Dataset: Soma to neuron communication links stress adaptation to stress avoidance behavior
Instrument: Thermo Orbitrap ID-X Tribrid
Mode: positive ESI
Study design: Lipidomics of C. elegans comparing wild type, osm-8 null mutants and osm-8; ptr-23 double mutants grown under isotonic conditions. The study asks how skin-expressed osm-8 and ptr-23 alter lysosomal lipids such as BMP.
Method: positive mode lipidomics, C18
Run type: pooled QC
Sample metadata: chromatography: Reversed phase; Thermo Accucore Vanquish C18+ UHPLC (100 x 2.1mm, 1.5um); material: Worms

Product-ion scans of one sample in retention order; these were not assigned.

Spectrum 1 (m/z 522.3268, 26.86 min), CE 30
{125.033 -- 100, 87.784 -- 85, 76.622 -- 80, 329.192 -- 79, 63.385 -- 76, 301.038 -- 74}

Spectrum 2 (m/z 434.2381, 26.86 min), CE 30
{88.112 -- 100, 74.096 -- 67, 97.064 -- 42, 59.060 -- 42, 170.800 -- 41, 95.085 -- 35, 162.907 -- 34}

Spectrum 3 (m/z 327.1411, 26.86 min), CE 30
{143.410 -- 100, 112.815 -- 86, 179.528 -- 82, 80.851 -- 81, 269.036 -- 79, 96.035 -- 78, 53.681 -- 75, 69.602 -- 73}

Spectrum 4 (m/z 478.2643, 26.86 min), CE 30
{97.064 -- 100, 59.060 -- 97, 99.044 -- 78, 173.188 -- 72, 277.199 -- 62}

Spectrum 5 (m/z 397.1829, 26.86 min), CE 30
{209.079 -- 100, 102.968 -- 90, 252.034 -- 89, 117.009 -- 83, 130.991 -- 75, 102.958 -- 70}

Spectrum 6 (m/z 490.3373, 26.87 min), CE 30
{88.112 -- 100, 123.080 -- 53, 295.724 -- 50, 53.026 -- 50, 103.948 -- 47}

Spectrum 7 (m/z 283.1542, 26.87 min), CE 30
{104.992 -- 100, 102.888 -- 46, 151.431 -- 43, 60.732 -- 43, 137.992 -- 41}

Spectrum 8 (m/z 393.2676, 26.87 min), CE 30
{59.060 -- 100, 63.295 -- 81, 62.270 -- 78, 84.162 -- 70, 175.822 -- 69, 258.746 -- 66, 62.351 -- 64}

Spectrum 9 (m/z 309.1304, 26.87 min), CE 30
{309.129 -- 100, 123.080 -- 70, 91.957 -- 53, 50.074 -- 44}

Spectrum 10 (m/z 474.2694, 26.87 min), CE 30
{88.112 -- 100, 238.025 -- 62, 399.986 -- 52, 419.327 -- 52, 146.883 -- 51, 100.990 -- 47}

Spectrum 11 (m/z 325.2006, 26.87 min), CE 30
{169.086 -- 100, 76.910 -- 100, 247.197 -- 83, 86.946 -- 81, 55.950 -- 77, 250.939 -- 74}

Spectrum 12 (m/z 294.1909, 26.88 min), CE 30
{94.072 -- 100, 223.437 -- 95, 129.591 -- 90, 111.601 -- 87}

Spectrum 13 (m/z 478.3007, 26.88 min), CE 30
{99.044 -- 100, 59.061 -- 91, 88.121 -- 74, 251.981 -- 69, 114.917 -- 67}

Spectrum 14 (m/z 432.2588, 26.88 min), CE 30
{88.112 -- 100, 74.096 -- 39, 325.038 -- 32, 287.306 -- 29}

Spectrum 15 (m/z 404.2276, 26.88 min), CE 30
{88.112 -- 100, 311.882 -- 33, 51.033 -- 33, 248.048 -- 31}

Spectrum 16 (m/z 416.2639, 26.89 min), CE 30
{88.112 -- 100, 136.288 -- 44, 200.291 -- 37}

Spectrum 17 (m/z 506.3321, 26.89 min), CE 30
{88.112 -- 100, 97.065 -- 52, 59.060 -- 47, 179.906 -- 42, 161.208 -- 37, 91.962 -- 37, 111.855 -- 35}

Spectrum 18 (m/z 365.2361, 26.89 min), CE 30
{59.060 -- 100, 169.030 -- 44, 73.693 -- 42, 154.241 -- 42, 50.093 -- 40, 76.208 -- 39, 64.235 -- 39, 64.457 -- 37, 58.552 -- 36}

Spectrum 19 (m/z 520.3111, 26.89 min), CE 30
{88.112 -- 100, 59.060 -- 85, 122.111 -- 72, 247.873 -- 65}

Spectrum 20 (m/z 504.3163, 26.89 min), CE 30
{88.112 -- 100, 97.064 -- 97, 102.128 -- 77, 59.060 -- 77, 76.094 -- 73, 90.109 -- 64, 64.007 -- 55}

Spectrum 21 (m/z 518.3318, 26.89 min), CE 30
{59.060 -- 100, 88.888 -- 73, 116.671 -- 70}

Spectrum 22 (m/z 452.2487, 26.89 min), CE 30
{227.841 -- 100, 59.060 -- 94, 136.872 -- 78, 177.964 -- 75}

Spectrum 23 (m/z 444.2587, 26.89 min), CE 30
{88.112 -- 100, 343.150 -- 53, 308.666 -- 42, 298.684 -- 42}

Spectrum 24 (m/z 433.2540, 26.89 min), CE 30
{59.060 -- 100, 88.112 -- 38, 129.520 -- 30, 128.993 -- 28, 132.558 -- 27, 55.839 -- 27}

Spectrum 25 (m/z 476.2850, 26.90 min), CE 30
{88.112 -- 100, 97.065 -- 82, 59.060 -- 66, 166.096 -- 63, 103.969 -- 57}

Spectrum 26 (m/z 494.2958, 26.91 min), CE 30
{99.044 -- 100, 73.945 -- 91, 210.104 -- 80, 144.916 -- 76}

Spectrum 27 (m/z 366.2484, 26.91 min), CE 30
{97.064 -- 100, 118.499 -- 98, 200.158 -- 94}

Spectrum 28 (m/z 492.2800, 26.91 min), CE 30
{99.044 -- 100, 62.616 -- 87, 93.229 -- 83, 178.004 -- 76, 81.887 -- 74, 62.620 -- 73, 191.761 -- 73, 103.721 -- 69}

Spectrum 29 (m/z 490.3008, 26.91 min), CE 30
{88.112 -- 100, 59.060 -- 64, 118.920 -- 62, 310.720 -- 56}

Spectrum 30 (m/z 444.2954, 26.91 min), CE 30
{88.112 -- 100, 102.127 -- 89, 135.977 -- 61, 356.896 -- 60, 106.108 -- 60}

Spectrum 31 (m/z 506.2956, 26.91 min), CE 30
{88.112 -- 100, 97.065 -- 65, 99.044 -- 56, 59.060 -- 53, 170.798 -- 39}

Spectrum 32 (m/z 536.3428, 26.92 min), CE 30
{88.112 -- 100, 59.060 -- 97, 135.119 -- 91, 233.232 -- 84, 98.070 -- 81, 117.068 -- 75}

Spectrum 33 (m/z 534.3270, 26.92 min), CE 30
{97.065 -- 100, 59.061 -- 96, 89.945 -- 93, 494.745 -- 93, 273.268 -- 91, 490.008 -- 90, 204.057 -- 90, 300.301 -- 83}

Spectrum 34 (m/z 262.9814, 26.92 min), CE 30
{104.992 -- 100, 132.138 -- 35, 226.597 -- 27, 160.266 -- 25, 81.489 -- 25, 72.325 -- 25, 219.512 -- 22}

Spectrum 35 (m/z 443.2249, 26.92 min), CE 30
{88.112 -- 100, 100.966 -- 92, 149.584 -- 90, 122.788 -- 88, 153.329 -- 87, 111.588 -- 84, 74.668 -- 84, 176.578 -- 84, 102.800 -- 79, 65.315 -- 76}

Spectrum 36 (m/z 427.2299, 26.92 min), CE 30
{150.837 -- 100, 109.120 -- 95, 63.997 -- 88, 54.072 -- 87, 233.254 -- 86}

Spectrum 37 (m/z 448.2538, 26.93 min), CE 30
{88.112 -- 100, 97.064 -- 39, 95.085 -- 27, 344.038 -- 24}

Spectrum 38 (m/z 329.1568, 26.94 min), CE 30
{59.060 -- 100, 329.157 -- 87, 123.043 -- 87, 303.122 -- 84, 222.744 -- 69}

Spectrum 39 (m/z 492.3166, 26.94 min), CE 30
{59.060 -- 100, 286.623 -- 97, 265.241 -- 86, 156.948 -- 84, 129.793 -- 82, 70.833 -- 80}

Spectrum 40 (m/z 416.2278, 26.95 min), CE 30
{88.112 -- 100, 172.498 -- 46, 85.750 -- 46, 97.065 -- 43, 81.235 -- 41, 82.028 -- 40}

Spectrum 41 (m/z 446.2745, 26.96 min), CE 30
{88.112 -- 100, 65.924 -- 46, 244.124 -- 38, 284.290 -- 34, 99.030 -- 33}

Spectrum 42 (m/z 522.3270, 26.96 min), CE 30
{99.044 -- 100, 88.710 -- 87, 95.519 -- 78, 97.559 -- 70, 91.435 -- 65}

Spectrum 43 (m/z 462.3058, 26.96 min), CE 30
{88.112 -- 100, 59.061 -- 58, 99.044 -- 55, 97.064 -- 53, 113.060 -- 52, 102.128 -- 50, 236.994 -- 44, 455.111 -- 44, 453.013 -- 42}

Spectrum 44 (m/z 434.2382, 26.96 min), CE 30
{59.060 -- 100, 97.065 -- 58, 74.096 -- 48, 61.998 -- 48}

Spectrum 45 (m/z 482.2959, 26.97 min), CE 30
{79.001 -- 100, 51.779 -- 88, 88.434 -- 84, 184.415 -- 84, 160.799 -- 82, 58.907 -- 82, 60.205 -- 80}

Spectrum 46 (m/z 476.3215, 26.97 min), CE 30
{123.081 -- 100, 59.061 -- 90, 77.985 -- 87, 433.393 -- 79, 111.859 -- 77, 145.937 -- 71}

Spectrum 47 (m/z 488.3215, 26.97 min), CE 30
{88.112 -- 100, 102.128 -- 75, 101.087 -- 58, 117.856 -- 51}

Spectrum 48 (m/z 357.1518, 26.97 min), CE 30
{227.868 -- 100, 199.969 -- 99, 66.967 -- 97, 248.217 -- 96, 294.259 -- 92, 191.176 -- 90}

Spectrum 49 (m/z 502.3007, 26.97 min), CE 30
{88.112 -- 100, 143.035 -- 67, 59.522 -- 66, 85.579 -- 65, 104.057 -- 65}

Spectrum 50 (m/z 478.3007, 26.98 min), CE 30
{397.441 -- 100, 99.044 -- 96, 88.112 -- 96, 298.052 -- 95, 294.969 -- 82, 200.155 -- 82, 141.904 -- 81, 466.005 -- 80}

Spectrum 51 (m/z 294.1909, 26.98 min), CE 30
{221.470 -- 100, 86.173 -- 97, 105.053 -- 87, 84.403 -- 85, 154.480 -- 84, 84.608 -- 83, 111.933 -- 82}

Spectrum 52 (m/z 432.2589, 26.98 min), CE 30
{88.112 -- 100, 237.410 -- 23, 70.828 -- 22, 215.430 -- 22, 338.626 -- 21}

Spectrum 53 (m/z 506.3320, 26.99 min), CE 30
{88.112 -- 100, 97.065 -- 78, 95.086 -- 56, 59.060 -- 56, 459.132 -- 52, 63.894 -- 43, 123.080 -- 41, 301.894 -- 37}

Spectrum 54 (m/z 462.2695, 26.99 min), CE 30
{88.112 -- 100, 59.060 -- 60, 97.065 -- 53, 123.081 -- 52, 91.864 -- 48, 322.367 -- 42, 341.423 -- 40}

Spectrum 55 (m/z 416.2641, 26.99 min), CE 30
{88.112 -- 100, 83.999 -- 53, 66.932 -- 52, 416.259 -- 51, 407.114 -- 48, 214.060 -- 47}

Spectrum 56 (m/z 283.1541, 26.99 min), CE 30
{104.992 -- 100, 64.489 -- 50, 110.828 -- 45, 228.011 -- 44, 157.512 -- 44, 178.404 -- 44, 128.468 -- 41}

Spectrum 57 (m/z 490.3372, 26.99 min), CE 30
{88.112 -- 100, 59.060 -- 57, 97.065 -- 43, 461.864 -- 40, 333.726 -- 38, 264.908 -- 37, 227.789 -- 36}

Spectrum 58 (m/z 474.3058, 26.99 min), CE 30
{88.112 -- 100, 149.140 -- 77, 58.906 -- 74, 201.825 -- 71}

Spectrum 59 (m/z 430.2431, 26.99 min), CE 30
{88.112 -- 100, 206.688 -- 59, 339.237 -- 58, 56.832 -- 48, 118.137 -- 44, 72.297 -- 38}

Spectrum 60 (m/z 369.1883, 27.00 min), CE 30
{114.324 -- 100, 177.794 -- 99, 62.479 -- 90, 171.445 -- 88, 50.701 -- 85}

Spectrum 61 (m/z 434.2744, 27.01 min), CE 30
{88.112 -- 100, 59.060 -- 81, 74.096 -- 52, 85.935 -- 51, 56.960 -- 47, 327.173 -- 45}

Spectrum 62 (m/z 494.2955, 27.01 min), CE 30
{99.044 -- 100, 164.133 -- 91, 105.076 -- 83, 339.777 -- 80, 151.929 -- 75, 115.076 -- 66}

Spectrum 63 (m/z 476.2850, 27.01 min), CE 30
{88.112 -- 100, 59.061 -- 62, 102.128 -- 53, 133.153 -- 42}

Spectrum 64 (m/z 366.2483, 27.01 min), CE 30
{123.080 -- 100, 164.941 -- 96, 149.085 -- 95, 104.993 -- 87}

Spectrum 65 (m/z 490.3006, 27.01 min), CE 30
{88.112 -- 100, 373.825 -- 37, 99.044 -- 35, 87.821 -- 34, 71.826 -- 31}

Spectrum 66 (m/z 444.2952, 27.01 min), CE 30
{88.112 -- 100, 102.694 -- 36, 91.926 -- 36, 325.136 -- 35}

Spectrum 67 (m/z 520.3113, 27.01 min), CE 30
{88.112 -- 100, 303.969 -- 76, 59.060 -- 74, 375.285 -- 69, 105.074 -- 65, 79.975 -- 64}

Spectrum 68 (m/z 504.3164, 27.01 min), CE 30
{88.112 -- 100, 97.065 -- 86, 66.041 -- 65, 311.228 -- 63}

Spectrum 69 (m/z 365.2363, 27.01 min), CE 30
{123.953 -- 100, 104.993 -- 98, 66.909 -- 97, 59.060 -- 95, 250.168 -- 86}

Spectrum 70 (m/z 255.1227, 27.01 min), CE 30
{81.774 -- 100, 111.044 -- 97, 97.876 -- 94, 64.136 -- 85, 66.860 -- 83}

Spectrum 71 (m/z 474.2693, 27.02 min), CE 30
{88.112 -- 100, 302.162 -- 82, 151.076 -- 73, 132.840 -- 71, 125.077 -- 67}

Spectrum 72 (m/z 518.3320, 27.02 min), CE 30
{88.112 -- 100, 288.052 -- 87, 59.060 -- 86, 148.016 -- 85, 385.985 -- 76}

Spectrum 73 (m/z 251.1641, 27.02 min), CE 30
{55.090 -- 100, 80.504 -- 99, 71.255 -- 91, 80.816 -- 86}

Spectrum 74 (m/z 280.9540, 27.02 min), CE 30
{104.992 -- 100, 101.393 -- 18, 98.909 -- 14, 209.607 -- 14, 125.209 -- 14, 227.228 -- 14, 180.440 -- 13, 65.259 -- 13, 54.296 -- 12}

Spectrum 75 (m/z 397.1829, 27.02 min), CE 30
{152.821 -- 100, 243.159 -- 85, 68.897 -- 75, 336.956 -- 72}

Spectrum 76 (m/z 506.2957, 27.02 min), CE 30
{88.112 -- 100, 97.064 -- 72, 272.081 -- 35, 229.846 -- 35, 83.114 -- 34}

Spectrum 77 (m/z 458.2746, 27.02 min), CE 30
{88.112 -- 100, 106.803 -- 48}

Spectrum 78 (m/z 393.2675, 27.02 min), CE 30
{88.112 -- 100, 160.976 -- 93, 50.895 -- 90, 88.971 -- 85}

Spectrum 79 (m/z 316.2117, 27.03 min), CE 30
{316.215 -- 100, 89.008 -- 88, 66.023 -- 87, 183.947 -- 78}

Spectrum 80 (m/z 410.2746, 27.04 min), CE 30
{97.065 -- 100, 80.160 -- 86}

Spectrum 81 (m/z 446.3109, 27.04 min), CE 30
{88.112 -- 100, 97.064 -- 41, 59.060 -- 39, 65.287 -- 33, 134.729 -- 31, 69.788 -- 30}

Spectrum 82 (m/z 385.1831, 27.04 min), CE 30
{97.065 -- 100, 123.042 -- 51, 109.066 -- 50, 119.844 -- 47, 144.985 -- 46, 247.785 -- 45}

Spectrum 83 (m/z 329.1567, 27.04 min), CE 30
{77.916 -- 100, 125.534 -- 94, 86.191 -- 90, 306.742 -- 88, 146.395 -- 86}

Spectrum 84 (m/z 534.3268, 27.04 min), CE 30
{81.986 -- 100, 183.000 -- 92, 165.928 -- 88, 186.132 -- 86, 113.994 -- 84}

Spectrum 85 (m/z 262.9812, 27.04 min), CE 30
{104.992 -- 100, 99.080 -- 32, 74.336 -- 27, 149.714 -- 26, 73.222 -- 25, 132.139 -- 25}

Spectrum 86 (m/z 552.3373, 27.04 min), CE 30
{261.910 -- 100, 97.038 -- 89, 157.206 -- 86, 476.880 -- 79, 256.089 -- 73}

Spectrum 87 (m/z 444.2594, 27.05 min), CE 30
{88.112 -- 100, 394.756 -- 72, 125.275 -- 66, 253.278 -- 63, 63.247 -- 63}

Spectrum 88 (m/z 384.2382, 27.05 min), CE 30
{88.112 -- 100, 108.451 -- 79}

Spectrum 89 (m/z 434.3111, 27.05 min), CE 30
{88.112 -- 100, 74.096 -- 91, 97.064 -- 47, 59.060 -- 47, 99.044 -- 42}

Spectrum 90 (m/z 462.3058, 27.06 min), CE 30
{88.112 -- 100, 97.065 -- 66, 59.060 -- 60, 102.128 -- 53, 113.060 -- 53, 53.973 -- 45, 99.044 -- 45, 87.985 -- 41}

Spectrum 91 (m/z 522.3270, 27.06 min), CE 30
{88.112 -- 100, 364.720 -- 68, 225.779 -- 64, 396.158 -- 61, 99.044 -- 57, 62.019 -- 51, 99.097 -- 50}

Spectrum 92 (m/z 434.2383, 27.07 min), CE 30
{88.112 -- 100, 59.060 -- 58, 99.044 -- 52, 95.086 -- 44, 211.858 -- 41, 74.096 -- 40, 122.850 -- 39, 97.065 -- 39}

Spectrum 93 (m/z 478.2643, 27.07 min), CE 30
{97.065 -- 100, 99.045 -- 69, 309.138 -- 63, 272.029 -- 61, 271.732 -- 56, 99.079 -- 56, 109.051 -- 53}

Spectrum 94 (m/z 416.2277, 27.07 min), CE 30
{88.112 -- 100, 66.882 -- 36, 89.974 -- 34, 105.263 -- 33, 55.552 -- 33, 50.487 -- 32, 73.553 -- 30, 52.844 -- 28}

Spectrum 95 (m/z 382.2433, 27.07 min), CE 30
{199.641 -- 100, 189.731 -- 100, 213.147 -- 96, 122.533 -- 87, 322.623 -- 79}

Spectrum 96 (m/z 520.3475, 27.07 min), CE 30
{88.112 -- 100, 123.082 -- 94, 260.317 -- 87, 349.810 -- 86}

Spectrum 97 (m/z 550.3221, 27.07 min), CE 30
{138.056 -- 100, 59.060 -- 88, 381.925 -- 81, 107.871 -- 69}

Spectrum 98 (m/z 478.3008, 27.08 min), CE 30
{99.044 -- 100, 88.112 -- 66, 147.453 -- 64, 86.256 -- 57, 64.148 -- 55}

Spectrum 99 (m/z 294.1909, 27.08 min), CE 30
{201.204 -- 100, 257.242 -- 90, 106.980 -- 84, 83.075 -- 78}

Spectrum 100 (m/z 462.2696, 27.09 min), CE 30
{88.112 -- 100, 102.128 -- 74, 97.065 -- 58, 123.080 -- 47, 253.844 -- 41, 139.099 -- 40, 169.085 -- 40, 86.899 -- 36}

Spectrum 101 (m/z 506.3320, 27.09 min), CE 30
{88.112 -- 100, 97.065 -- 45, 104.051 -- 38, 59.923 -- 34, 99.044 -- 32}

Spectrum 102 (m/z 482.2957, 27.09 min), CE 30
{418.817 -- 100, 202.006 -- 93, 78.978 -- 88, 331.765 -- 87, 339.924 -- 83, 88.897 -- 77}

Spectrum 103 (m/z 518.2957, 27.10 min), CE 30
{88.112 -- 100, 307.271 -- 82, 98.114 -- 82, 104.984 -- 76, 290.163 -- 71}

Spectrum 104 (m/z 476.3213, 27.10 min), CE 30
{59.060 -- 100, 462.154 -- 72, 346.962 -- 71, 155.891 -- 65, 274.724 -- 64, 83.034 -- 63, 74.096 -- 58}

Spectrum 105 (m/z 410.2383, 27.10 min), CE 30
{99.044 -- 100, 91.082 -- 64, 326.138 -- 61, 301.246 -- 59, 338.102 -- 58}

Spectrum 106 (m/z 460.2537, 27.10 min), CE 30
{88.112 -- 100, 102.128 -- 51, 119.086 -- 45, 59.060 -- 43, 271.138 -- 41, 396.299 -- 37}

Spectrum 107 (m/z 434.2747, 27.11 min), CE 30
{99.044 -- 100, 88.112 -- 95, 97.064 -- 87, 74.096 -- 82, 59.060 -- 72, 374.747 -- 64, 312.943 -- 62, 111.123 -- 60}

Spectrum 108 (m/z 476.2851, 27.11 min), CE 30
{59.914 -- 100, 62.070 -- 90, 97.065 -- 90, 198.769 -- 76}

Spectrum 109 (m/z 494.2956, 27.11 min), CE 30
{59.061 -- 100, 363.019 -- 92, 370.722 -- 85, 126.422 -- 84, 57.730 -- 84, 408.582 -- 80, 52.837 -- 80}

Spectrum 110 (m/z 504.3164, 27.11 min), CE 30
{88.112 -- 100, 447.355 -- 39, 97.065 -- 38, 447.276 -- 37, 424.247 -- 36, 399.152 -- 36, 271.134 -- 36, 347.899 -- 34, 375.208 -- 33, 127.961 -- 33}

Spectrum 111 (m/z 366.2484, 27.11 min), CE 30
{51.887 -- 100, 116.961 -- 88, 54.520 -- 83}

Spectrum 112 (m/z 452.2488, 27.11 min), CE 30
{99.044 -- 100, 344.223 -- 60, 179.839 -- 60, 124.923 -- 53}

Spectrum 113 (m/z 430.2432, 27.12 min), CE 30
{88.112 -- 100, 59.060 -- 56, 56.911 -- 47, 223.881 -- 46, 318.929 -- 45, 115.844 -- 38}

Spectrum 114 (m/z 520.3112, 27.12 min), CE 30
{102.128 -- 100, 99.044 -- 83, 430.242 -- 80, 88.112 -- 74, 115.075 -- 68, 58.894 -- 68, 300.145 -- 68, 130.022 -- 60}

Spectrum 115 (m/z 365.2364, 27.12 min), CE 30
{281.797 -- 100, 62.452 -- 99, 61.308 -- 97, 86.947 -- 85, 279.368 -- 84, 61.359 -- 80}

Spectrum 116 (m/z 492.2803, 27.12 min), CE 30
{95.086 -- 100, 88.112 -- 87, 59.060 -- 85, 53.980 -- 73, 55.055 -- 66}

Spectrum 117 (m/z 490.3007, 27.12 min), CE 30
{88.112 -- 100, 59.060 -- 64, 99.044 -- 63, 271.834 -- 46}

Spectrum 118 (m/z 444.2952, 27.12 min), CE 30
{88.112 -- 100, 50.265 -- 56, 265.454 -- 52, 125.321 -- 52, 114.370 -- 50, 54.987 -- 49, 148.680 -- 48, 66.804 -- 47, 95.777 -- 46}
